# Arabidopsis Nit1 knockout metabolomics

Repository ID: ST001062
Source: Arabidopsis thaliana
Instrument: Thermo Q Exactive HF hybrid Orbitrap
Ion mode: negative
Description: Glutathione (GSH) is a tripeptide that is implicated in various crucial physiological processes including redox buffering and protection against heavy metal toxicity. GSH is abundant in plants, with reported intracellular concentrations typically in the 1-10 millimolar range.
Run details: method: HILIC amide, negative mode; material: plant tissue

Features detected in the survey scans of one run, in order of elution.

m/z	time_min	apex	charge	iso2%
219.0144	6.73	8.0e5	-	-
463.0492	6.73	6.6e5	1	-
326.1724	6.73	3.9e5	1	-
286.8537	6.73	3.4e5	-	-
377.0450	6.73	3.2e5	1	-
130.9566	6.74	1.9e6	-	-
91.0024	6.74	1.8e6	1	-
129.9618	6.74	5.7e5	-	-
253.0021	6.74	3.3e5	-	-
203.0821	6.75	2.1e6	1	-
287.0442	6.76	1.5e6	1	5
327.1299	6.76	6.5e5	1	-
316.1403	6.76	5.5e5	-	-
371.0055	6.76	3.0e5	-	-
248.0330	6.76	4.3e6	1	7
124.9903	6.76	1.9e6	-	-
415.9562	6.76	4.0e5	-	-
331.9947	6.76	3.3e5	1	-
233.0777	6.77	5.3e5	1	-
61.9870	6.78	4.1e6	-	-
378.2037	6.78	4.4e5	1	-
143.0452	6.78	2.9e5	-	-
499.2192	6.79	4.8e5	1	-
453.2133	6.80	4.8e5	1	-
343.1070	6.82	6.6e5	1	-
128.0343	6.83	2.9e6	-	-
377.0647	6.84	3.6e5	-	-
61.9870	6.85	2.7e6	-	-
339.1086	6.85	6.0e5	1	-
129.9617	6.86	3.9e6	-	-
91.0024	6.86	1.6e6	-	-
130.0861	6.88	9.2e5	-	-
128.9840	6.88	1.3e6	-	-
131.9599	6.89	3.8e5	-	-
128.9494	6.89	3.5e5	-	-
297.8857	6.90	1.6e6	-	-
128.9310	6.90	1.6e6	-	-
128.9640	6.90	1.4e6	-	-
128.9653	6.90	1.2e6	-	-
478.0885	6.90	7.0e5	1	-
549.7704	6.90	5.1e5	-	-
562.0499	6.90	4.3e5	-	-
214.0482	6.90	4.1e5	-	-
128.9681	6.90	4.0e5	-	-
128.9507	6.91	5.9e5	-	-
802.6508	6.91	4.6e5	1	35
128.9671	6.91	4.4e5	-	-
74.2202	6.91	3.9e5	-	-
550.7652	6.92	2.6e6	1	20
632.7287	6.92	2.6e6	1	55
214.9187	6.92	1.9e6	-	-
716.6906	6.92	1.3e6	-	-
718.6889	6.92	8.2e5	1	26
800.6522	6.92	7.4e5	-	-
384.8395	6.92	5.9e5	-	-
468.8012	6.92	5.0e5	-	-
636.7253	6.92	3.5e5	-	-
299.8837	6.95	3.8e5	-	-
300.8779	6.95	4.9e5	-	-
213.9239	6.95	4.4e5	-	-
61.9870	6.97	1.6e6	-	-
352.1040	6.99	6.5e5	1	-
61.9870	7.00	1.7e6	-	-
351.1565	7.02	8.2e5	1	2
158.0450	7.02	1.1e6	-	-
142.9976	7.03	1.2e6	-	-
325.1076	7.03	3.6e5	1	-
181.0710	7.04	8.7e5	1	1
327.1298	7.04	7.0e5	1	3
277.1194	7.04	3.3e5	1	-
145.9487	7.05	4.3e5	-	-
389.1125	7.05	4.1e5	1	-
130.9566	7.06	6.2e5	-	-
341.1243	7.06	3.9e5	1	-
158.0449	7.06	2.1e6	-	-
214.0483	7.07	1.0e6	1	6
130.0862	7.08	3.7e6	1	-
61.9870	7.08	2.8e6	-	-
119.0338	7.08	1.6e6	-	-
220.0823	7.08	1.2e6	1	-
351.1773	7.08	8.0e5	1	3
101.0232	7.08	6.6e5	-	-
145.9487	7.08	5.0e5	-	-
151.0602	7.08	3.3e5	1	-
266.0883	7.09	2.1e6	1	2
219.0143	7.09	1.0e6	1	2
61.9870	7.10	2.6e6	-	-
351.0692	7.10	4.8e5	1	9
145.9487	7.11	5.4e5	-	-
313.0932	7.11	3.5e5	1	-
359.0987	7.11	3.0e5	1	-
61.9870	7.11	3.1e6	-	-
352.1041	7.13	1.6e6	1	3
158.0450	7.14	3.3e6	-	-
330.1197	7.14	2.2e6	1	2
142.9976	7.14	2.1e6	1	1
133.0495	7.14	1.7e6	-	-
196.0280	7.14	1.2e6	1	5
129.0182	7.14	5.1e5	-	-
414.0813	7.14	3.1e5	1	-
